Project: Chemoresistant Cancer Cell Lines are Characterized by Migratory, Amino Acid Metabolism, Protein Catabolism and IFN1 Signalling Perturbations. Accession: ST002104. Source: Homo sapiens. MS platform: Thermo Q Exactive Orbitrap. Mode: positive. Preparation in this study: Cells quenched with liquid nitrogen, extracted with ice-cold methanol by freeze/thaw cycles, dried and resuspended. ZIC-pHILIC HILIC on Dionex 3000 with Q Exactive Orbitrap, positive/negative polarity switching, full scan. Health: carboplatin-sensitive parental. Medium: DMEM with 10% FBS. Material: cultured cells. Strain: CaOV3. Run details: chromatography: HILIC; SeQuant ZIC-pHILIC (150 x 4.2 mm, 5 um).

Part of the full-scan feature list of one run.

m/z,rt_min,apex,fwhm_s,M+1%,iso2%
132.075,10.36,2.6e6,7,-,-
92.110,10.36,1.8e6,23,-,-
184.061,10.36,1.3e6,8,-,-
86.091,10.38,1.0e6,5,-,-
132.124,10.39,6.6e6,10,-,-
231.074,10.39,2.6e6,10,-,-
224.128,10.39,1.5e6,20,-,-
202.119,10.39,1.5e6,11,-,-
320.134,10.39,1.2e6,11,-,-
758.565,10.41,1.4e6,14,-,-
350.067,10.41,1.2e6,8,-,-
267.109,10.41,1.2e6,7,-,-
427.183,10.41,1.1e6,8,-,-
787.600,10.41,9.6e5,13,-,-
192.065,10.42,6.4e6,12,-,-
374.033,10.42,3.8e6,11,-,-
198.087,10.42,9.9e5,11,-,-
193.155,10.44,2.3e6,7,-,-
136.076,10.44,1.7e6,16,-,-
504.327,10.44,1.5e6,9,-,-
325.849,10.44,1.2e6,9,-,-
294.100,10.44,1.1e6,8,-,-
392.149,10.45,4.2e6,13,26,-
415.777,10.45,2.3e6,11,-,-
599.401,10.47,1.0e6,7,-,-
186.113,10.48,2.3e6,14,-,-
376.031,10.48,1.7e6,15,-,-
104.071,10.48,1.1e6,13,-,-
168.065,10.48,9.5e5,6,-,-
115.087,10.53,5.3e6,16,-,-
131.048,10.53,2.8e6,10,-,-
185.154,10.53,1.2e6,18,-,-
281.074,10.54,2.8e6,11,-,-
702.494,10.54,1.8e6,5,-,-
248.149,10.56,5.7e6,14,14,-
106.087,10.56,1.6e6,13,-,-
130.060,10.57,5.0e6,9,-,-
152.032,10.57,4.7e6,13,-,-
301.150,10.57,2.8e6,16,-,-
85.052,10.57,1.6e6,10,-,-
810.603,10.57,1.2e6,7,-,-
132.139,10.59,4.0e6,6,-,-
132.054,10.59,3.9e6,11,-,-
147.076,10.59,2.8e6,13,-,-
178.086,10.59,2.1e6,26,-,-
797.242,10.59,1.5e6,6,-,-
295.129,10.59,1.4e6,19,-,-
197.053,10.59,1.2e6,11,-,-
555.125,10.59,1.0e6,7,-,-
306.166,10.60,2.4e6,7,-,-
141.066,10.60,1.8e6,10,-,-
309.967,10.60,1.6e6,29,-,-
213.123,10.60,9.8e5,11,-,-
130.042,10.62,4.5e6,11,-,-
160.097,10.62,1.6e6,10,-,-
471.374,10.62,1.3e6,21,-,-
175.072,10.62,1.0e6,7,-,-
116.071,10.63,1.5e6,17,-,-
189.087,10.65,6.8e6,11,-,-
211.069,10.65,2.6e6,13,-,-
358.270,10.65,2.5e6,30,-,-
194.085,10.65,2.2e6,12,-,-
146.987,10.65,1.3e6,15,-,-
281.142,10.66,5.9e6,14,26,-
118.054,10.66,2.4e6,11,-,-
258.109,10.66,1.0e6,7,-,-
320.182,10.68,2.7e6,11,-,-
513.209,10.68,1.5e6,10,-,-
120.090,10.69,4.8e6,20,-,-
118.069,10.69,2.8e6,6,-,-
118.080,10.71,6.6e6,14,-,-
118.102,10.71,4.2e6,15,-,-
389.203,10.71,2.0e6,11,-,-
455.349,10.71,1.6e6,28,-,-
118.072,10.73,6.5e6,5,-,-
174.124,10.73,3.8e6,17,-,-
118.052,10.73,3.6e6,13,-,-
131.338,10.73,3.4e6,14,-,-
132.873,10.73,3.0e6,7,-,-
133.095,10.73,1.7e6,21,-,-
174.131,10.73,1.4e6,14,-,-
86.104,10.73,1.3e6,14,-,-
135.110,10.73,1.3e6,5,-,-
455.154,10.74,2.3e6,11,-,-
237.087,10.74,1.9e6,12,-,-
115.076,10.74,1.8e6,22,-,-
453.153,10.76,2.9e6,13,-,-
386.019,10.76,2.9e6,14,-,-
586.299,10.76,2.7e6,11,-,-
86.092,10.76,1.6e6,5,-,-
297.087,10.77,5.9e6,9,-,-
119.084,10.77,5.4e6,14,-,-
299.086,10.77,2.6e6,8,-,-
454.153,10.79,4.9e6,12,-,-
118.105,10.79,3.2e6,6,-,-
237.048,10.79,3.1e6,13,-,-
458.204,10.79,2.6e6,9,-,-
144.976,10.79,2.0e6,8,-,-
457.204,10.80,4.9e6,12,-,-
257.147,10.80,4.5e6,17,-,-
456.206,10.80,4.4e6,11,-,-
140.068,10.80,4.0e6,21,-,-
118.119,10.80,3.3e6,14,-,-
388.018,10.80,3.0e6,15,-,-
263.197,10.80,2.7e6,16,-,-
458.149,10.80,1.9e6,14,-,-
588.297,10.80,1.3e6,4,-,-
235.050,10.82,6.6e6,13,-,-
456.150,10.82,2.9e6,14,-,-
311.966,10.82,1.9e6,21,-,-
221.035,10.83,5.0e6,25,-,-
118.073,10.83,4.8e6,6,-,-
327.109,10.83,1.1e6,9,-,-
92.110,10.83,9.3e5,13,-,-
118.097,10.85,6.4e6,23,-,-
86.105,10.85,1.8e6,11,-,-
383.145,10.85,1.1e6,7,-,-
584.437,10.86,2.6e6,53,-,-
139.098,10.86,1.3e6,15,-,-
366.187,10.89,9.9e5,8,-,-
504.329,10.91,1.2e6,9,-,-
257.074,10.91,1.0e6,7,-,-
132.144,10.92,6.9e6,10,-,-
132.063,10.92,6.7e6,10,-,-
132.875,10.94,2.0e6,5,-,-
211.069,10.95,2.9e6,10,-,-
701.491,10.95,1.6e6,13,-,-
144.102,10.95,1.1e6,10,-,-
476.329,10.95,1.0e6,10,-,-
389.132,10.97,5.3e6,12,27,-
320.182,10.97,5.1e6,10,-,-
405.104,10.98,9.8e5,5,-,-
223.108,11.00,4.1e6,12,-,-
180.116,11.00,2.0e6,9,-,-
160.108,11.00,1.9e6,11,-,-
172.061,11.00,1.6e6,11,-,-
209.092,11.00,1.3e6,8,-,-
279.156,11.00,9.7e5,5,-,-
343.189,11.01,5.7e6,12,17,-
278.171,11.01,2.8e6,6,-,-
239.106,11.01,1.5e6,9,-,-
162.076,11.01,1.5e6,12,-,-
323.851,11.01,1.2e6,12,-,-
417.774,11.01,9.3e5,9,-,-
514.314,11.01,9.2e5,7,-,-
236.916,11.03,2.1e6,16,-,-
787.602,11.03,1.4e6,36,-,-
413.778,11.04,4.8e6,59,-,-
129.066,11.04,4.3e6,9,-,-
194.886,11.04,3.3e6,14,-,-
276.108,11.04,2.3e6,10,-,-
112.051,11.04,1.8e6,11,-,-
160.006,11.04,1.2e6,6,-,-
187.072,11.04,9.5e5,7,-,-
119.055,11.06,7.3e6,10,-,-
411.780,11.06,2.9e6,59,-,-
338.138,11.06,1.7e6,9,-,-
144.970,11.06,1.7e6,11,-,-
325.849,11.06,1.7e6,6,-,-
193.142,11.06,1.5e6,41,-,-
279.101,11.06,1.3e6,7,-,-
491.227,11.06,1.2e6,15,-,-
236.059,11.06,1.1e6,8,-,-
301.151,11.06,1.1e6,10,-,-
250.051,11.06,1.1e6,19,-,-
391.284,11.06,9.5e5,10,-,-
150.040,11.07,5.4e6,21,-,-
296.128,11.07,1.5e6,8,-,-
758.567,11.07,1.5e6,11,-,-
172.041,11.07,1.4e6,6,-,-
194.084,11.07,1.3e6,37,-,-
144.999,11.07,1.2e6,6,-,-
144.962,11.07,1.0e6,6,-,-
262.129,11.09,5.7e6,14,-,-
303.124,11.09,2.7e6,15,-,-
343.937,11.09,2.3e6,18,-,-
294.155,11.09,2.2e6,33,-,-
170.093,11.09,1.4e6,6,-,-
213.123,11.09,1.1e6,15,-,-
171.113,11.10,6.4e6,66,-,-
513.209,11.10,3.0e6,15,-,-
732.551,11.10,2.2e6,18,-,-
184.072,11.10,2.0e6,12,-,-
167.090,11.10,1.5e6,23,-,-
201.087,11.10,1.1e6,8,-,-
85.029,11.10,1.0e6,12,-,-
150.010,11.12,7.0e6,10,-,-
150.082,11.12,4.6e6,7,-,-
213.978,11.12,3.9e6,16,-,-
760.583,11.12,3.3e6,31,-,-
341.939,11.12,2.3e6,19,-,-
87.026,11.12,2.0e6,15,-,-
149.131,11.12,1.7e6,12,-,-
581.252,11.12,1.6e6,7,-,-
240.989,11.12,1.0e6,11,-,-
114.092,11.12,9.7e5,14,-,-
407.159,11.13,4.5e6,11,-,-
258.108,11.13,4.4e6,15,-,-
150.110,11.13,4.2e6,10,-,-
105.056,11.13,3.3e6,12,-,-
133.021,11.13,2.8e6,14,-,-
112.087,11.13,1.9e6,67,-,-
157.097,11.13,1.6e6,14,-,-
299.109,11.13,1.5e6,7,-,-
360.023,11.13,1.3e6,10,-,-
88.034,11.13,1.2e6,9,-,-
132.991,11.13,1.1e6,8,-,-
138.049,11.15,1.9e6,18,-,-
786.162,11.15,1.4e6,20,-,-
156.078,11.15,1.1e6,24,-,-
134.031,11.16,1.6e6,17,-,-
602.394,11.16,9.9e5,9,-,-
211.980,11.18,7.1e6,16,-,-
786.599,11.18,2.4e6,67,-,-
150.991,11.18,2.2e6,12,-,-
145.979,11.18,2.2e6,54,-,-
238.991,11.18,1.8e6,14,-,-
761.585,11.18,1.7e6,37,-,-
310.150,11.18,1.5e6,22,-,-
105.037,11.18,1.1e6,14,-,-
188.128,11.19,4.1e6,20,-,-
363.142,11.19,1.4e6,13,-,-
150.105,11.21,5.4e6,13,-,-
139.058,11.21,2.4e6,6,-,-
133.048,11.21,2.0e6,14,-,-
328.842,11.21,1.7e6,58,-,-
191.085,11.21,1.5e6,17,-,-
133.018,11.21,1.4e6,9,-,-
340.238,11.21,1.2e6,7,-,-
106.049,11.22,2.7e6,27,-,-
149.135,11.22,2.6e6,6,-,-
758.567,11.22,1.5e6,24,-,-
504.709,11.22,1.3e6,40,-,-
349.264,11.22,1.2e6,17,-,-
189.066,11.24,1.2e6,6,-,-
354.149,11.25,5.9e6,12,24,-
170.118,11.25,4.1e6,18,-,-
295.129,11.25,2.7e6,9,-,-
128.071,11.25,2.0e6,36,-,-
376.226,11.25,1.7e6,14,-,-
123.964,11.25,1.5e6,41,-,-
90.037,11.25,1.4e6,15,-,-
372.151,11.25,1.2e6,12,-,-
150.013,11.27,3.2e6,9,-,-
196.097,11.27,2.5e6,15,-,-
150.085,11.27,2.1e6,12,-,-
1069.671,11.28,2.4e6,17,-,-
187.108,11.28,2.3e6,12,-,-
502.711,11.28,1.5e6,20,-,-
186.113,11.30,4.3e6,14,-,-
243.053,11.30,2.8e6,23,-,-
417.774,11.30,1.7e6,15,-,-
950.930,11.30,1.6e6,10,-,-
194.048,11.31,3.9e6,49,-,-
147.077,11.31,3.6e6,17,-,-
411.192,11.31,3.0e6,15,-,-
335.144,11.31,2.2e6,7,-,-
950.483,11.31,1.9e6,10,-,-
214.100,11.31,1.8e6,47,-,-
160.096,11.31,1.5e6,34,-,-
160.076,11.31,1.4e6,16,-,-
281.820,11.31,1.2e6,19,-,-
278.123,11.33,6.7e6,15,16,-
371.148,11.33,5.2e6,15,-,-
157.061,11.33,1.6e6,15,-,-
117.057,11.34,4.2e6,20,-,-
205.065,11.34,3.6e6,6,-,-
115.054,11.34,2.5e6,17,-,-
191.055,11.34,1.3e6,19,-,-
188.140,11.34,1.0e6,11,-,-
205.015,11.34,9.3e5,11,-,-
132.081,11.36,6.8e6,18,14,-
186.149,11.36,1.1e6,16,-,-
130.065,11.37,4.6e6,18,12,-
422.218,11.37,3.6e6,15,-,-
143.073,11.37,3.1e6,18,-,-
217.125,11.37,2.5e6,10,-,-
199.064,11.37,1.5e6,16,-,-
199.102,11.37,9.6e5,12,-,-
229.101,11.37,9.3e5,8,-,-
168.066,11.39,2.6e6,34,-,-
1069.797,11.39,2.4e6,12,-,-
144.066,11.39,2.0e6,21,-,-
141.114,11.39,1.5e6,49,-,-
200.105,11.40,5.9e6,17,-,-
205.130,11.40,4.1e6,6,-,-
431.169,11.40,3.3e6,21,-,-
129.066,11.40,2.7e6,15,-,-
308.046,11.40,2.3e6,22,-,-
188.099,11.40,1.6e6,12,-,-
142.065,11.40,1.6e6,16,-,-
341.764,11.40,1.0e6,24,-,-
221.092,11.40,9.5e5,27,-,-
186.076,11.42,7.1e6,15,-,-
205.114,11.42,3.9e6,14,-,-
950.930,11.42,2.6e6,19,-,-
205.124,11.42,2.4e6,15,-,-
951.261,11.42,1.7e6,19,-,-
173.137,11.42,1.7e6,16,-,-
158.118,11.42,1.4e6,32,-,-
146.027,11.42,9.6e5,16,-,-
353.192,11.43,2.4e6,18,-,-
1069.542,11.43,1.9e6,14,-,-
428.201,11.43,1.5e6,12,-,-
310.044,11.43,9.9e5,16,-,-
205.071,11.45,4.2e6,14,-,-
175.071,11.45,2.0e6,17,-,-
188.048,11.45,1.8e6,5,-,-
431.265,11.45,1.8e6,17,-,-
471.108,11.45,1.3e6,15,-,-
213.123,11.45,1.2e6,44,-,-
212.129,11.45,1.0e6,12,-,-
170.060,11.46,4.2e6,19,-,-
104.071,11.46,2.9e6,13,-,-
144.993,11.46,1.5e6,18,-,-
224.113,11.48,7.1e6,14,-,-
228.083,11.48,1.7e6,27,-,-
144.962,11.49,1.1e6,18,-,-
276.196,11.49,9.6e5,17,-,-
204.143,11.49,9.2e5,24,-,-
134.081,11.51,2.6e6,15,-,-
378.133,11.51,2.3e6,15,-,-
123.055,11.51,2.0e6,54,-,-
855.937,11.51,1.2e6,18,-,-
855.740,11.51,1.1e6,5,-,-
1070.173,11.51,1.0e6,10,-,-
144.973,11.51,9.9e5,30,-,-
471.375,11.52,3.0e6,58,17,-
192.888,11.52,2.9e6,63,-,-
391.284,11.52,1.1e6,14,-,-
132.965,11.52,1.0e6,35,-,-
244.079,11.56,7.2e6,29,-,-
950.707,11.56,3.3e6,5,-,-
950.818,11.56,3.2e6,15,-,-
951.039,11.56,2.7e6,16,-,-
246.095,11.56,2.3e6,15,-,-
195.135,11.57,2.2e6,14,-,-
391.171,11.57,1.8e6,17,-,-
188.064,11.57,1.3e6,10,-,-
212.079,11.57,1.0e6,25,-,-
249.061,11.59,9.5e5,23,-,-
250.051,11.65,1.4e6,24,-,-
129.055,11.66,5.7e6,34,6,-
119.016,11.68,6.5e6,15,6,6
86.096,11.68,3.2e6,4,-,-
136.043,11.68,2.6e6,15,-,-
253.109,11.68,1.7e6,9,-,-
227.114,11.68,1.3e6,20,-,-
228.179,11.69,5.2e6,67,11,-
162.113,11.69,3.0e6,17,-,-
855.838,11.69,1.6e6,5,-,-
269.139,11.69,1.0e6,11,-,-
169.047,11.69,1.0e6,22,-,-
276.144,11.71,5.9e6,30,-,-
147.065,11.71,5.5e6,31,-,-
270.135,11.71,4.0e6,11,-,-
275.091,11.71,3.1e6,10,-,-
696.537,11.71,3.1e6,67,46,-
145.047,11.71,2.3e6,8,-,-
366.098,11.71,1.5e6,13,-,-
950.487,11.71,1.2e6,7,-,-
237.087,11.71,1.2e6,16,-,-
235.081,11.71,1.2e6,21,-,-
212.087,11.72,2.0e6,12,-,-
170.080,11.72,1.6e6,18,-,-
194.067,11.72,1.0e6,14,-,-
86.097,11.74,2.5e6,17,-,-
455.349,11.74,1.9e6,70,-,-
359.184,11.75,2.4e6,14,20,-
950.596,11.75,1.3e6,8,-,-
173.042,11.75,1.1e6,12,-,-
105.074,11.77,1.7e6,15,-,-
415.777,11.80,3.4e6,61,-,-
1069.670,11.80,2.0e6,5,-,-
144.102,11.81,2.1e6,20,-,-
164.092,11.81,2.1e6,31,-,-
245.077,11.81,1.3e6,12,-,-
247.129,11.83,1.5e6,37,-,-
101.060,11.83,1.1e6,35,-,-
155.011,11.83,1.0e6,10,-,-
283.819,11.84,1.2e6,62,-,-
180.069,11.86,1.2e6,15,-,-
951.042,11.87,2.2e6,6,-,-
1069.922,11.89,1.5e6,15,-,-
599.401,11.89,1.3e6,70,-,-
951.372,11.89,1.0e6,9,-,-
267.059,11.90,7.1e6,18,11,-
187.108,11.90,3.1e6,15,-,-
198.089,11.90,2.0e6,13,-,-
273.040,11.92,1.6e6,13,-,-
856.140,11.92,9.7e5,8,-,-
220.191,11.92,9.4e5,7,-,-
143.082,11.93,3.1e6,12,-,-
124.087,11.93,2.2e6,15,-,-
1222.051,11.93,9.5e5,14,-,-
278.123,11.95,4.3e6,14,-,-
339.176,11.95,3.2e6,25,-,-
1069.671,11.95,2.1e6,16,-,-
1069.419,11.95,1.5e6,9,-,-
288.253,11.95,1.4e6,46,-,-
